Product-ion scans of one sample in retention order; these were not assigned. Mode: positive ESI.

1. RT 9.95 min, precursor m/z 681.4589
Large: 117.0880 133.0828 175.1260 261.1226 313.1948 371.2307 374.2228 377.2061 389.2440 409.2558 432.2619 435.2423 438.2769 447.2829 461.2811 496.3273 505.3258 519.3226 563.3689 609.3686 621.3992 667.4094 677.7625 678.0982 678.4343 678.7668 679.1030

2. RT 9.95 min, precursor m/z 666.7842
Large: 117.0893 186.1195 313.1912 380.2409 389.2434 391.2207 402.2514 409.2568 410.2491 439.2691 447.2833 449.2639 497.3117 505.3256 507.3031 563.3701 565.3514 621.4084 623.3904 663.0937 663.4282 663.7550 664.0878 664.4089

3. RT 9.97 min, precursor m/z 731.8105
Large: 731.8110
Small: 117.0891 133.0822 361.2133 367.2115 395.2416 403.2412 424.2604 431.2650 433.2674 439.2696 446.2720 447.2733 475.3022 476.2849 491.3050 497.3138 519.3217 548.3358 563.3655 591.8838 593.3737 665.4217 683.1125 683.4463 693.6818 709.4603 725.4722

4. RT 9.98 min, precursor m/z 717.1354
Large: 717.1357
Small: 89.0582 97.0658 117.0889 157.1199 255.1529 380.2353 388.7380 417.2534 419.2586 431.2603 447.2813 463.2807 468.2884 526.8228 535.3343 593.3749 668.0990 668.4365 668.7667 669.1040 695.4359 697.4523 714.0875 714.4404

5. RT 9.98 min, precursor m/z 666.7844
Large: 117.0897 177.1085 233.1751 331.2076 352.2020 381.2282 389.2435 409.2525 438.2758 439.2679 439.7701 447.2847 448.2852 467.8003 468.2919 468.7932 496.3189 505.3255 563.3710 565.3455 621.4070 623.3936 663.0922 663.4276 663.7624

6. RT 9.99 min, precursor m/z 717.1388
Large: 717.1394
Small: 99.0794 117.0877 133.0855 175.1271 177.1084 305.1469 361.2136 388.2368 417.2626 419.2561 424.2625 431.2599 432.2626 446.2810 447.2833 453.2895 463.2820 468.2944 477.2943 482.3033 526.3304 533.3326 565.3552 668.4406 668.7722 698.4469 711.4459

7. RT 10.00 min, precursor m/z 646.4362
Large: 117.0908 175.1294 186.1203 233.1722 331.2065 359.2201 380.2406 388.2439 388.7400 389.2463 390.2502 405.2393 409.2611 417.2565 446.2798 447.2870 453.7851 466.2932 467.3039 467.8055 475.2994 496.8172 504.3218 504.8180 505.3279 533.3389 562.8668 563.3709

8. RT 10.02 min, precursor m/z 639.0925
Large: 639.0916
Small: 108.0852 115.0746 117.0891 175.1313 186.1217 361.2194 366.2281 371.2375 375.2302 389.2466 390.2466 409.7657 419.2552 424.2708 447.2874 453.2859 477.2993 482.8041 503.3220 505.3330 535.3394 563.3745 593.3760 621.4104 637.1728

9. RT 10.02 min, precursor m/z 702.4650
Large: 702.4644
Small: 89.0594 108.0860 133.0855 313.1896 359.2217 371.2346 405.2407 424.2677 433.2756 453.2889 475.2985 482.8156 490.3082 505.3300 518.3236 563.3667 653.4295 653.7638 654.0993 654.4354 671.6749 671.9277 695.4439 699.4674 700.4415 700.6973 700.7901

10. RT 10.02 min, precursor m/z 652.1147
Large: 115.0728 117.0907 186.1215 233.1714 331.2069 388.2398 389.2466 405.2403 409.2598 417.2577 417.7644 438.2777 446.2761 446.7887 447.2871 504.3217 505.3283 512.3262 533.3453 554.3672 563.3698 591.3877 621.4137 637.4052 649.0905 649.4206 649.6631 649.9132

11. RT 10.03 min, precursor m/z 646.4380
Large: 133.0829 151.0941 175.1308 191.1249 233.1714 255.1540 313.1961 347.2014 350.2136 359.2172 371.2342 387.2292 389.2483 390.2458 424.2658 429.2791 438.2795 438.7802 446.2822 447.2881 475.3004 475.8028 496.3305 504.3222 505.3253 524.3398 533.3416 621.4023

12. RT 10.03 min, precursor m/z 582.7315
Large: 115.0797 117.0900 175.1309 313.1942 331.2054 351.2166 351.7334 371.2404 371.7448 380.2429 380.7443 389.2440 400.2520 408.7469 409.2598 409.7642 429.2775 438.2821 445.2748 447.2854 467.3081 467.8114 495.3043 496.3199 505.3297 554.3770 563.3690 579.3471

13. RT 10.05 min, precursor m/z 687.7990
Large: 687.7977
Small: 117.0890 172.1094 186.1279 233.1757 357.2258 395.2462 419.2635 435.2570 447.2926 453.7925 468.3047 477.3035 545.3724 555.3640 555.8644 563.3780 621.4265 638.7612 639.0888 639.4361 639.7705 651.4218 668.1038 671.4432 684.4734 684.7639 685.1167

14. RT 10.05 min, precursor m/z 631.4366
Large: 117.0912 255.1577 313.1951 342.2185 351.2269 361.2198 366.2230 375.2366 380.2489 387.2394 389.2520 395.2543 395.7465 419.2609 424.2721 424.7743 433.2803 438.2870 447.2933 453.2910 453.7991 467.3125 467.8130 477.3047 482.3151 482.8147 511.3268 525.3448

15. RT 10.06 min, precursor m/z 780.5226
Large: 780.5221
Small: 177.1114 233.1789 330.1974 345.2052 347.2094 374.2326 377.2141 403.2492 425.7683 461.2791 468.7968 475.8173 482.3058 483.8120 489.3083 584.3824 702.1287 703.1407 716.8125 731.4861 731.8250 732.1540 732.4899 732.8292 737.8186 767.5084 778.1691

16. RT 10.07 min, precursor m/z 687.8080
Large: 687.8076
Small: 108.0893 117.0923 133.0879 157.1286 186.1277 361.2321 389.2579 390.2641 395.2521 419.2644 424.2741 431.2796 433.2850 446.2912 447.2983 460.3109 482.3231 491.3281 563.3872 607.4106 621.4252 639.1073 639.4438 651.4384 671.4507 685.1306 685.4523

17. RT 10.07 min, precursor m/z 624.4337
Large: 540.0159 622.0408 624.4322
Small: 331.9601 393.9771 413.9832 455.9941 476.0006 477.9963 541.0190 558.0261

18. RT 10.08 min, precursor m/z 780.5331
Large: 780.5330
Small: 87.0448 117.0941 145.0916 381.2489 407.2387 447.2868 505.3135 512.3272 555.3643 585.3733 688.1497 702.4830 716.8193 726.4855 727.1541 731.4909 731.8406 732.1724 732.5003 732.8401 733.4815 733.8106 735.5233 738.5122 746.2250 767.5154 778.0517

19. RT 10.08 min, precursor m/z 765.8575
Large: 765.8585
Small: 115.0756 117.0921 133.0867 151.0846 177.1126 361.2268 366.2395 374.2316 421.2475 425.2698 439.2836 446.2958 447.2943 454.2884 461.2997 541.3543 561.3719 672.1279 681.4468 702.4789 711.4658 716.8239 717.1616 717.4897 717.8252 718.1556 718.4984

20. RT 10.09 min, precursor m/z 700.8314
Large: 313.2009 331.2108 351.2308 389.2581 403.2550 409.2730 432.2792 433.2825 438.2979 447.3025 461.2991 490.3154 505.3457 519.3448 548.8627 563.3873 609.3876 621.4315 667.4342 679.4744 697.1400 697.4706 697.8060 698.4961 698.9982 699.2261

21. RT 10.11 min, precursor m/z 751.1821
Large: 751.1814
Small: 133.0866 344.2224 345.2102 391.2322 395.2536 405.2502 439.2790 446.2870 453.3041 463.2982 468.3095 490.8277 504.3370 533.3508 533.8610 667.4408 697.1412 702.1493 702.4830 702.8151 703.1470 703.4811 704.1376 704.4665 730.7573 731.4902 739.4842

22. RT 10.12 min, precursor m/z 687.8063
Large: 687.8066
Small: 117.0915 157.1223 233.1794 313.2019 351.2311 359.2312 371.2442 380.2514 380.7601 389.2565 391.2373 409.2746 410.2625 439.2824 447.3012 468.3089 497.3240 506.3493 526.3458 555.3735 563.3829 621.4244 622.4225 679.4753 686.2217

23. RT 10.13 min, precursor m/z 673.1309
Large: 673.1306
Small: 115.0761 117.0929 157.1245 175.1354 186.1278 347.2076 371.2444 380.2526 389.2584 395.7574 431.2677 446.7901 447.2980 467.3126 475.3076 504.3295 505.3397 533.3615 563.3875 624.4332 638.4246

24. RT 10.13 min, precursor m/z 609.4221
Large: 609.4214
Small: 87.0448 117.0928 175.1366 313.2014 371.2476 380.2458 389.2556 409.2713 409.7693 433.2814 438.7944 447.3004 467.3167 491.3280 496.8441 505.3427 545.3705 554.8704 563.3876 604.7681

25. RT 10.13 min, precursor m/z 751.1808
Large: 751.1812
Small: 99.0825 117.0946 133.0859 223.1424 305.1644 388.2478 389.2484 391.2331 395.2511 410.2577 431.2814 461.2969 482.3153 505.3300 512.3228 526.3444 548.3591 651.4364 687.4677 688.1325 695.4609 697.4675 702.1553 702.4785 702.8163 703.1503 703.4922

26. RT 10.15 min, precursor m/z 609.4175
Large: 609.4166
Small: 99.0798 108.0856 115.0739 117.0914 331.2095 351.2265 371.2415 380.2512 387.2328 389.2522 390.2533 409.2706 429.2898 438.2943 445.2815 447.2941 448.3022 467.3135 467.8204 503.3193 505.3397 506.3393 525.3600 563.3813

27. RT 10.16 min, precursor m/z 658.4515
Large: 658.4498
Small: 87.0458 89.0602 108.0871 115.0770 117.0909 175.1321 329.1923 331.2071 371.2403 375.2326 389.2553 424.2808 447.2938 453.7913 467.3031 467.8109 477.3076 505.3358 563.3779 621.4155 638.9178 651.4329 656.6774

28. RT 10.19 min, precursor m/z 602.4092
Large: 115.0741 117.0882 157.1003 313.1960 331.2031 342.2146 351.2203 371.2364 380.2379 380.7372 381.2372 389.2452 390.2471 409.2603 438.2809 438.7804 445.2721 447.2867 448.2924 466.2946 467.3029 467.8062 496.3210 496.8260 505.3270 525.3444 563.3684 564.3761

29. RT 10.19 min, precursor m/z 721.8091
Large: 721.8091
Small: 99.0791 313.1948 347.2092 359.2241 361.2122 366.2203 391.2291 405.2406 417.7545 419.2596 424.2594 446.2794 461.2830 463.2811 489.3059 526.3266 651.4202 672.7758 673.1130 673.4415 673.7802 674.1095 685.9369 686.4336 709.4564 718.9508 719.4643

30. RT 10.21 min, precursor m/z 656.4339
Large: 117.0858 175.1267 337.1931 361.2061 380.2330 389.2389 395.2361 409.2513 419.2479 424.7548 438.7770 447.2750 453.2719 453.7758 477.2875 505.3192 563.3508 564.3630 593.3651 609.3902 621.3966 653.7452

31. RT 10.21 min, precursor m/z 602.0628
Large: 117.0873 158.9574 175.1270 255.1420 313.1863 331.1960 342.2050 351.2133 351.7144 371.2249 380.2350 380.7355 389.2374 409.2496 438.2694 438.7749 447.2747 467.2906 467.7906 468.2951 496.3132 496.8163 503.2986 505.3174 525.3301 525.8320 561.3380 563.3571

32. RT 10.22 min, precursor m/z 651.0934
Large: 115.0718 117.0863 175.1237 186.1173 331.1960 337.1960 351.2166 361.2064 380.2326 389.2366 395.2364 409.2501 419.2462 424.2568 424.7584 431.2661 438.2685 447.2782 453.2772 467.2933 467.7981 477.2848 482.2979 482.7964 496.8101 511.3171 540.3365 649.3981

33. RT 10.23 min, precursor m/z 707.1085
Large: 707.1080
Small: 157.1116 176.1259 197.1028 389.2316 395.2260 419.2388 424.2491 438.2593 469.2754 482.2895 504.2948 505.3053 658.0737 658.4121 658.7487 659.0737 659.4216 665.4191 674.9049 675.1567 675.4169 687.7571 704.6913

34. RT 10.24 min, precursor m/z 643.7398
Large: 643.7370
Small: 99.0753 117.0877 233.1589 313.1860 351.2096 371.2180 373.2085 380.2265 389.2315 402.2348 409.2426 409.7419 433.2546 435.2740 447.2721 460.2821 466.2743 467.2828 489.2946 491.2947 496.2991 505.3114 549.3559 563.3476 607.3762 641.9271

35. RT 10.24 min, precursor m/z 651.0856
Large: 117.0860 175.1244 351.2053 361.1996 366.2097 389.2342 395.2281 395.7362 409.2461 409.7484 419.2407 424.2525 424.7544 431.2575 433.2607 447.2714 453.2697 466.2803 467.2816 467.7896 477.2789 482.7866 505.3098 511.8082 540.3245 563.3481 621.3915 649.3950

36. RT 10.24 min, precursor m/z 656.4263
Large: 117.0851 157.0963 233.1612 313.1824 361.2018 366.2089 375.2162 380.2240 380.7291 389.2321 395.2345 419.2415 424.2457 447.2713 453.2687 453.7654 477.2803 482.2880 491.2983 505.3075 511.3097 540.3319 563.3469 609.3793 609.7167 621.3848 651.3951 653.1329

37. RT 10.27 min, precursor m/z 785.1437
Large: 785.1453
Small: 117.0845 151.0744 177.1076 338.1737 391.2103 417.2385 446.2561 454.2525 460.7481 489.2814 512.2875 651.3972 706.7538 707.1032 707.4368 721.7824 722.0970 731.7499 736.1144 736.4458 736.7819 737.1176 737.4611 737.7856 738.1067 743.4601 765.4731

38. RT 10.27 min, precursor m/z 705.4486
Large: 117.0841 133.0767 175.1215 373.2139 380.2220 381.2133 389.2285 410.2329 419.2362 439.2517 439.7520 446.2570 447.2639 467.2793 468.2666 497.7895 504.2966 505.3012 526.3051 621.3797 658.0698 658.4061 658.7322 659.0829 679.4209 702.0881 702.4289 702.7623

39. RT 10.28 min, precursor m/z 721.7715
Large: 721.7722
Small: 133.0786 157.1104 175.1213 371.2120 374.1996 380.2171 389.2241 403.2226 409.2410 432.2391 438.2606 438.7627 447.2629 461.2542 468.2671 489.2882 489.7836 490.7841 496.3085 505.3028 519.7993 548.3137 551.3065 577.3293 679.4209

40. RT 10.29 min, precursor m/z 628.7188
Large: 628.7182
Small: 108.0776 117.0823 233.1562 380.2200 380.7299 389.2231 390.2270 409.2325 429.2621 438.7632 447.2632 467.2785 491.2845 505.2977 506.2958 525.3113 621.3777

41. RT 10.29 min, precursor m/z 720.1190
Large: 117.0851 133.0778 175.1224 313.1807 319.1483 331.1876 371.2111 373.1979 389.2264 403.2196 409.2392 431.7409 433.2570 438.7593 447.2639 461.2598 489.2803 490.2742 490.7805 505.3027 609.3410 621.3741 677.4307 679.4127 716.4249 716.7586 717.0930 717.4326

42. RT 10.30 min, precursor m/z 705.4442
Large: 117.0825 331.1893 351.1990 352.1909 373.2127 389.2232 391.2034 410.2280 439.2465 447.2639 467.7817 468.2666 468.7704 497.2917 497.7877 505.3004 525.3138 555.3318 563.3383 621.3751 623.3593 658.0687 658.4012 681.3958 701.7512 702.0861 702.4243 702.7516

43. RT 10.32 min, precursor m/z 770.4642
Large: 770.4654
Small: 147.0905 175.1237 319.1463 395.2283 403.7271 417.2224 419.2353 475.2672 488.2879 533.3024 553.8348 563.3305 584.3485 592.3340 643.3962 692.0933 692.7513 707.4270 709.4211 712.4167 721.4365 721.7701 722.1038 722.4440 723.1036 767.4599 768.4755

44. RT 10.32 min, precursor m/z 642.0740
Large: 99.0749 313.1744 317.1674 373.2128 375.2105 380.2255 389.2256 409.2387 431.2472 431.7536 432.2464 433.2497 447.2625 460.2702 467.2744 491.2846 505.2982 549.3214 563.3340 607.3556

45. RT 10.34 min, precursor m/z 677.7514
Large: 677.7513
Small: 117.0833 175.1217 233.1607 361.2007 371.2132 389.2250 390.2283 419.2325 438.2606 447.2629 453.2707 482.2857 505.3046 511.3101 525.3202 536.3193 563.3500 621.3799 628.7263 629.0517 629.3867 651.3871 674.8973 675.1463 675.3967 675.6552 675.9027

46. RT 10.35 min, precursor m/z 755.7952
Large: 755.7942
Small: 117.0822 337.1850 345.1823 381.2113 388.2099 395.7322 417.2393 439.2496 446.2613 453.7651 468.2705 475.2614 475.7723 489.2896 490.7875 497.7929 629.3899 643.7386 701.4045 706.7578 707.0983 707.1797 707.4341 707.7582 708.1021 736.1035 740.4382

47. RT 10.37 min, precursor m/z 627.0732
Large: 117.0869 157.1149 313.1844 331.1891 371.2207 380.2270 389.2307 409.2436 438.2627 438.7664 447.2671 448.2723 467.2849 496.3051 496.8043 505.3108 506.3157 554.3369 563.3475 621.3874 624.0060

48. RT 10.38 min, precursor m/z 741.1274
Large: 741.1287
Small: 89.0562 175.1300 177.1030 381.2201 388.2179 395.2300 403.2316 417.2505 419.2441 432.2467 453.7595 475.2765 503.2896 533.3055 593.3378 635.3909 665.4219 692.0945 692.4326 692.7657 693.0906 693.4348 700.9250 709.4438 721.7753 722.1334 722.4325

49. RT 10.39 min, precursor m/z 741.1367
Large: 741.1362
Small: 115.0720 233.1649 281.1717 395.2344 417.2474 424.2525 446.2719 447.2702 467.7823 475.2951 477.2863 497.3054 502.3120 504.8055 548.3326 548.8386 562.3424 677.7645 692.1058 692.4435 692.7769 693.1049 693.4408 709.4493 721.7874 735.7929 739.4440

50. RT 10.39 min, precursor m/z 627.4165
Large: 117.0868 313.1851 331.1952 342.2093 351.2177 371.2268 380.2285 389.2370 409.2500 409.7493 438.2691 438.7685 447.2740 467.2870 467.7887 496.3091 505.3159 525.3287 525.8367 554.3408 563.3538 621.3931 622.3931

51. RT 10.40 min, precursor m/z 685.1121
Large: 117.0852 330.1850 347.1898 351.2066 359.2109 387.2221 388.2301 389.2313 417.2488 429.2628 438.2682 438.7723 446.2658 447.2728 475.2869 477.2758 496.3069 504.3052 504.8102 505.3099 533.3289 562.8420 563.3456 628.7296 629.0663 629.3992 629.7348 662.7616

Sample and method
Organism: Mus musculus
Instrument: maXis
Method: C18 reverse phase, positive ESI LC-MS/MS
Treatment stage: Treatment
Time: day of treatment: d7
Treatment: 3SL in drinking water
Material: feces
